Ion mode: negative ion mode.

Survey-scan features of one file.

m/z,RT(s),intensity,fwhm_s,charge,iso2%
101.940,697,1.0e1,4,-,-
174.831,697,8.8e0,4,-,-
135.901,697,8.1e0,5,-,-
125.874,698,2.9e1,11,-,-
199.805,698,1.3e1,3,-,-
157.870,698,1.1e1,3,-,-
102.947,698,2.5e1,3,-,-
143.991,698,4.1e0,4,-,-
146.932,699,1.3e1,7,-,-
187.852,699,1.2e1,6,-,-
112.986,699,5.1e0,6,-,-
174.876,700,1.1e1,5,-,-
170.835,700,1.9e1,10,-,-
653.393,700,1.3e1,4,-,-
137.010,701,3.1e1,10,-,-
160.840,701,2.1e1,7,-,-
168.838,701,1.4e1,4,-,-
118.933,701,1.2e1,10,-,-
170.842,701,1.8e1,6,-,-
179.847,701,8.1e0,5,-,-
153.872,702,1.3e1,9,-,-
141.866,702,6.1e0,5,-,-
146.940,703,1.8e1,6,-,-
206.829,703,9.1e0,3,-,-
143.870,703,8.1e0,4,-,-
119.003,703,4.1e0,4,-,-
151.865,703,3.9e0,5,-,-
199.856,703,1.2e1,2,-,-
207.841,703,1.0e1,3,-,-
178.868,703,4.9e0,4,-,-
125.929,704,1.6e1,7,-,-
134.895,705,4.1e1,46,-,-
311.172,705,1.0e1,10,-,-
128.927,705,6.1e0,7,-,-
146.935,705,1.3e1,3,-,-
159.864,706,1.0e1,4,-,-
168.841,707,1.1e1,5,-,-
173.867,707,1.1e1,5,-,-
241.800,707,4.1e0,4,-,-
297.156,707,2.6e1,5,-,-
